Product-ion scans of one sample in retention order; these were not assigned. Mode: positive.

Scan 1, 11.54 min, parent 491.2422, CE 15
432.173 100
491.243 38
294.149 26
433.171 25
433.181 11
415.165 9
414.165 8
276.138 7
163.098 6
219.088 5

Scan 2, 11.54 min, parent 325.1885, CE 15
266.120 100
325.189 31
267.124 24
238.128 16
247.155 14
93.064 10
192.086 10
153.079 9
111.074 8
164.095 7

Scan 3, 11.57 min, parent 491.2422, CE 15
432.173 100
491.243 35
433.175 31
294.149 20
433.183 9
163.100 7
266.155 6
295.153 6
276.136 6
434.171 5

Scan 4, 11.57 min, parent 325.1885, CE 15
266.119 100
325.189 30
111.074 13
182.068 12
267.120 12
238.127 11
210.135 11
210.095 9
123.035 9
86.110 8

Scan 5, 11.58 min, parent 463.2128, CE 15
463.217 100
404.141 73
404.152 46
405.145 32
111.074 30
254.975 17
438.174 15
298.954 15
238.127 14
284.131 14

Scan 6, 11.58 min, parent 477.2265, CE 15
418.156 100
419.162 47
280.133 27
477.226 26
205.072 13
166.110 11
306.845 10
236.111 10
330.329 9
125.070 8

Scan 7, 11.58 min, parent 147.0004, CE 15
119.792 100
104.399 26
91.047 25

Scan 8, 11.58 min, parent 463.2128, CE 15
404.145 100
463.212 35
405.145 33
153.080 27
266.118 23
157.894 20
222.136 15
192.127 14
297.770 14
287.955 13

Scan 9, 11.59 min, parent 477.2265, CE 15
418.159 100
477.231 23
280.131 20
418.148 17
400.154 15
177.078 11
419.164 9
458.439 8
138.942 7
107.079 7

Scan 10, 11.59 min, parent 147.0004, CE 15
92.203 100

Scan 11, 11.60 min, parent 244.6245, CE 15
182.930 100
68.055 79
207.019 51
219.137 46
236.134 45
57.064 44
131.844 42
229.027 42
195.095 40
211.932 38

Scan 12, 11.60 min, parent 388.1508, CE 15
222.133 100
106.987 55
112.067 43
249.143 35
149.015 34
123.855 33
137.086 31
333.190 27
152.121 26
139.073 25

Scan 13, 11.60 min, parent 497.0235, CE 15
440.190 100
441.185 49
440.182 31
443.532 30
225.072 22
376.725 22
441.176 22
205.971 21
384.836 19
467.686 19

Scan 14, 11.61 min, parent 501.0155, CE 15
444.171 100
441.189 70
389.147 26
445.181 24
445.166 22
194.103 19
388.151 18
443.198 16
222.130 16
476.270 16

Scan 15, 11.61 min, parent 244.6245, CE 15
137.053 100
194.945 45
162.957 40
167.999 40
137.034 29
180.127 26
224.078 24
79.049 23
164.971 20
208.995 18

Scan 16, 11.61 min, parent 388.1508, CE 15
388.149 100
222.132 76
165.079 23
361.151 17
97.097 16
150.022 15
344.128 15
376.752 15
136.068 14
108.071 14

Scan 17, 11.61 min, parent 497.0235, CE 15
440.190 100
441.194 24
99.062 20
167.082 19
441.177 15
251.833 14
238.125 14
346.674 14
217.046 14
442.270 12

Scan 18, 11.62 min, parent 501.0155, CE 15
444.170 100
444.181 53
306.148 39
203.092 27
445.169 25
388.150 24
445.187 24
105.064 14
168.089 14
426.172 13

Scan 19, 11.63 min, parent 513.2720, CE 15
455.184 100
454.202 58
456.186 35
455.209 21
457.193 18
513.267 18
427.193 17
469.908 13
444.733 12
232.856 11

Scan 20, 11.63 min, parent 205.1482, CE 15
123.070 100
150.081 76
178.112 60
150.044 58
133.088 52
135.038 49
165.065 40
167.886 36
133.983 35
164.061 35

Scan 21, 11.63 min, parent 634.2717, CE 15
575.202 100
634.270 41
576.205 36
575.372 11
557.188 10
181.986 8
512.665 8
576.273 7
289.174 7
307.173 6

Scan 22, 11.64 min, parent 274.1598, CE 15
78.981 100
206.108 87
126.082 84
224.113 83
143.107 71
180.090 69
252.107 44
252.099 44
191.040 42
121.056 38

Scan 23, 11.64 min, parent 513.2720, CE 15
454.201 100
455.188 79
456.197 28
513.274 15
456.168 15
191.104 13
180.089 12
235.164 12
427.195 11
453.183 9

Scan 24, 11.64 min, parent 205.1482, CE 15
93.062 100
149.053 64
136.104 54
110.086 48
146.079 48
130.053 47
125.075 37
132.083 31
167.110 31
150.082 30

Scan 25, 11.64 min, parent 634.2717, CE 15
575.206 100
576.203 57
634.270 55
577.202 30
575.190 28
576.212 24
554.059 24
317.161 19
317.170 15
335.173 15

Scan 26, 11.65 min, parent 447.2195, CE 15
388.151 100
222.133 63
387.166 27
165.080 20
389.159 18
389.150 15
447.215 11
388.175 9
249.144 9
447.225 8

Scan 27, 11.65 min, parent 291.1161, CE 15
125.099 100
291.113 34
171.099 14
125.075 11
91.049 10
236.090 9
180.090 8
214.039 7
173.107 7
77.033 7

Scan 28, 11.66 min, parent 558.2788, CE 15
499.206 100
499.216 67
558.271 39
500.210 34
502.176 27
480.067 25
323.946 24
558.280 22
500.198 21
500.221 18

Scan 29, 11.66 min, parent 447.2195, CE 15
388.150 100
222.133 41
389.152 38
387.168 32
447.221 28
165.078 15
390.144 8
223.137 7
112.068 7
390.156 7

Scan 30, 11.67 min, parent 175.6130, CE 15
144.012 100
163.819 72
134.968 68
58.944 62
58.979 46
68.899 44
83.051 42
152.118 35
132.135 31
97.877 28

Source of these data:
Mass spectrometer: Waters SYNAPT G2-S
